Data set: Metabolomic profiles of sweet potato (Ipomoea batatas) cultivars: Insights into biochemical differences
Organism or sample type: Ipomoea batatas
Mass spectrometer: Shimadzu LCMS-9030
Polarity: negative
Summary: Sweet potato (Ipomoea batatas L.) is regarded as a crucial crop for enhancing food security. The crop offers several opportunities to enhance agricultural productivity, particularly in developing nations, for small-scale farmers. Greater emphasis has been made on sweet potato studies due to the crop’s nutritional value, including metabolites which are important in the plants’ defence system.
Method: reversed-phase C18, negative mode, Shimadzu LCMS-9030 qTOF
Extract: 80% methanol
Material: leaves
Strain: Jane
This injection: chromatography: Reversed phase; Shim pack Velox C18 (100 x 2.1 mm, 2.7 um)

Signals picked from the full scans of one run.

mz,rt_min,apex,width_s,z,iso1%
515.5148,3.81,3.5e3,5,-,-
517.5571,3.81,2.3e3,7,-,-
517.2048,3.81,2.1e3,9,-,-
512.7421,3.81,1.5e3,2,-,-
517.7022,3.82,2.2e3,7,-,-
516.9039,3.82,1.8e3,8,-,-
517.7847,3.82,1.5e3,7,-,-
518.6467,3.82,1.3e3,7,-,-
514.9082,3.82,1.1e3,2,-,-
516.5561,3.82,3.5e3,9,-,-
516.8411,3.82,2.9e3,9,-,-
516.4448,3.82,1.9e3,7,-,-
518.0255,3.82,1.0e3,7,-,-
516.4734,3.83,3.3e3,9,-,-
629.0496,3.83,3.3e3,7,1,26
516.9558,3.83,1.4e3,6,-,-
847.2511,3.83,1.1e3,5,-,-
516.6917,3.83,3.8e3,9,-,-
516.5027,3.83,3.6e3,9,-,-
515.5340,3.83,3.2e3,4,-,-
191.0158,3.83,1.0e3,4,-,-
518.0744,3.83,1.0e3,10,-,-
493.0998,3.83,3.8e3,5,-,-
805.2039,3.83,3.6e3,4,1,41
512.9061,3.83,1.2e3,3,-,-
512.6544,3.83,1.2e3,2,-,-
819.2199,3.84,2.1e3,4,1,44
179.0350,3.84,1.9e3,10,-,-
517.4822,3.84,1.3e3,9,-,-
395.1502,3.84,1.0e3,4,-,-
983.2876,3.84,3.1e3,5,1,53
512.8706,3.84,1.4e3,2,3,98
512.0968,3.84,1.2e3,3,-,-
927.2611,3.85,1.4e3,5,1,48
301.0354,3.85,2.7e3,4,-,-
822.2304,3.85,3.6e3,4,-,-
411.1334,3.85,1.7e3,5,-,-
499.1457,3.85,1.6e3,3,-,-
491.1200,3.86,3.4e3,5,1,21
779.1490,3.86,2.8e3,6,-,-
514.9868,3.86,2.5e3,2,-,-
810.2237,3.86,1.6e3,4,-,-
291.0908,3.86,3.7e3,4,1,18
433.2085,3.86,3.3e3,9,1,23
723.1582,3.86,2.3e3,8,-,-
565.2516,3.86,1.4e3,5,-,-
725.1731,3.87,2.0e3,7,1,49
821.2145,3.87,1.7e3,1,-,-
983.1217,3.87,4.2e3,4,-,-
515.0472,3.87,3.5e3,1,-,-
536.1144,3.87,1.5e3,5,-,-
780.1528,3.87,1.3e3,6,-,-
985.2403,3.87,1.1e3,2,-,-
893.2199,3.88,3.7e3,3,1,50
601.6772,3.88,1.3e3,1,-,-
601.8862,3.88,1.1e3,2,-,-
514.6113,3.88,1.1e3,1,-,-
979.2176,3.88,3.6e3,4,1,47
515.6836,3.88,3.3e3,4,-,-
514.8788,3.88,1.3e3,2,-,-
439.0891,3.88,3.2e3,5,1,32
984.1253,3.88,2.2e3,3,-,-
713.0502,3.88,1.6e3,3,-,-
173.0453,3.88,1.5e3,5,-,-
602.2863,3.88,1.5e3,6,1,62
735.1588,3.88,1.4e3,4,1,50
514.1676,3.88,1.3e3,4,-,-
515.0153,3.89,3.9e3,2,-,-
699.0951,3.89,3.6e3,5,1,34
601.3909,3.89,1.7e3,3,-,-
899.2273,3.89,1.5e3,5,-,-
439.1820,3.89,1.4e3,5,-,-
683.1026,3.89,1.4e3,4,-,-
602.2637,3.89,4.2e3,1,-,-
353.1900,3.89,1.1e3,3,-,-
515.3639,3.89,1.4e3,1,-,-
603.2489,3.89,1.4e3,4,-,-
604.1300,3.90,3.2e3,5,-,-
513.1625,3.90,2.5e3,10,-,-
515.4372,3.90,1.5e3,3,-,-
601.8320,3.90,1.4e3,2,-,-
515.7342,3.90,2.5e3,1,-,-
821.2319,3.90,1.3e3,3,-,-
515.5498,3.90,1.3e3,3,-,-
724.1612,3.90,1.2e3,8,-,-
605.1192,3.90,1.1e3,4,-,-
515.8071,3.91,3.3e3,2,-,-
549.0896,3.91,3.3e3,6,-,-
405.2075,3.91,2.8e3,4,-,-
607.1314,3.91,2.3e3,5,1,42
339.1087,3.91,2.1e3,5,-,-
969.3069,3.91,1.4e3,5,1,54
515.6989,3.91,1.3e3,4,-,-
514.9695,3.91,1.3e3,2,-,-
579.1143,3.91,1.1e3,3,-,-
347.0778,3.91,1.1e3,4,-,-
611.1189,3.91,1.1e3,10,-,-
923.4183,3.91,1.0e3,2,-,-
805.1669,3.91,1.0e3,6,-,-
623.1026,3.92,2.3e3,8,1,41
515.9096,3.92,1.9e3,1,-,-
922.4305,3.92,1.1e3,4,-,-
821.1077,3.92,1.1e3,3,-,-
551.0977,3.92,1.9e3,10,-,-
863.1703,3.92,1.7e3,7,-,-
865.1829,3.92,1.2e3,11,-,-
627.1110,3.92,1.0e3,7,-,-
869.1839,3.93,2.0e3,2,1,66
855.1880,3.93,1.3e3,4,-,-
955.1873,3.93,1.2e3,3,-,-
503.1204,3.93,3.5e3,7,1,34
509.0878,3.93,2.3e3,6,1,34
945.2734,3.93,1.7e3,5,-,-
933.3056,3.93,1.3e3,6,1,53
937.2151,3.93,1.0e3,3,-,-
541.1930,3.94,2.7e3,7,-,-
925.2211,3.94,2.1e3,4,-,-
935.2310,3.94,2.1e3,4,1,47
943.1974,3.94,1.5e3,5,1,58
895.1427,3.94,1.3e3,4,-,-
514.9976,3.94,1.3e3,1,-,-
763.1563,3.94,1.0e3,6,-,-
515.6221,3.94,2.4e3,2,-,-
515.7221,3.94,2.4e3,2,-,-
406.1816,3.94,1.5e3,2,-,-
406.2211,3.94,1.3e3,3,3,56
285.0406,3.94,3.9e3,4,1,18
515.4530,3.94,1.3e3,2,-,-
418.1804,3.94,1.2e3,5,-,-
829.0945,3.94,1.2e3,4,-,-
542.1315,3.95,3.8e3,4,1,38
461.2032,3.95,3.6e3,6,1,25
717.1480,3.95,1.1e3,8,-,-
959.1627,3.95,1.1e3,3,-,-
921.4290,3.95,1.1e3,1,-,-
922.3786,3.95,2.2e3,1,-,-
727.2212,3.95,1.5e3,7,-,-
406.1867,3.95,1.4e3,3,3,81
955.2932,3.96,3.6e3,3,1,57
781.1653,3.96,2.1e3,5,-,-
487.1257,3.96,1.8e3,6,-,-
134.0010,3.96,1.6e3,2,-,-
999.2462,3.96,1.5e3,3,-,-
498.1406,3.96,1.5e3,5,-,-
284.9794,3.96,1.3e3,2,-,-
709.2743,3.96,1.1e3,8,-,-
915.2045,3.96,2.6e3,4,1,52
903.1089,3.96,1.6e3,5,1,52
407.1915,3.96,1.6e3,6,-,-
561.1988,3.96,1.1e3,11,-,-
958.2771,3.96,2.3e3,4,1,52
353.0284,3.96,1.8e3,1,-,-
649.1574,3.96,1.8e3,10,-,-
405.6679,3.96,1.3e3,3,-,-
132.9979,3.96,1.2e3,1,-,-
451.0711,3.97,4.0e3,5,1,24
133.0291,3.97,3.3e3,4,-,-
475.2193,3.97,2.7e3,8,-,-
516.0116,3.97,1.7e3,4,-,-
515.7476,3.97,1.6e3,2,-,-
539.1803,3.97,1.4e3,6,-,-
499.1263,3.97,3.9e3,9,-,-
693.2790,3.97,3.2e3,7,1,41
515.7260,3.97,2.0e3,4,-,-
967.2016,3.97,1.7e3,4,-,-
515.4677,3.97,1.7e3,1,3,94
450.2068,3.97,1.5e3,5,-,-
585.2210,3.97,1.4e3,12,-,-
515.9518,3.97,1.2e3,3,-,-
539.0979,3.97,1.1e3,5,-,-
721.1792,3.97,1.1e3,2,-,-
193.3242,3.97,1.1e3,1,-,-
782.1672,3.97,1.0e3,4,-,-
461.1094,3.98,1.9e3,4,-,-
193.3959,3.98,1.1e3,3,-,-
415.1535,3.98,1.3e3,6,-,-
551.2067,3.98,4.3e3,8,-,-
263.0960,3.98,2.4e3,4,-,-
507.1517,3.98,1.8e3,6,-,-
595.1573,3.98,1.6e3,5,-,-
193.3446,3.98,1.3e3,3,-,-
497.1094,3.98,1.2e3,5,-,-
514.6150,3.98,1.2e3,13,-,-
500.1289,3.98,1.1e3,12,-,-
373.1499,3.98,1.0e3,6,-,-
387.1101,3.99,3.2e3,4,1,34
335.0346,3.99,3.1e3,5,-,-
823.2181,3.99,1.6e3,6,-,-
477.1048,3.99,3.4e3,5,1,27
449.1490,3.99,1.6e3,6,-,-
583.2067,3.99,1.5e3,9,-,-
134.0363,3.99,1.5e3,5,-,-
515.5102,3.99,1.3e3,2,-,-
591.2334,3.99,1.1e3,4,-,-
673.1227,3.99,2.5e3,7,1,36
635.2752,3.99,1.7e3,4,-,-
911.1375,3.99,1.6e3,4,1,51
516.3674,3.99,1.2e3,1,-,-
161.0242,4.00,3.3e3,6,-,-
739.1355,4.00,1.5e3,8,1,56
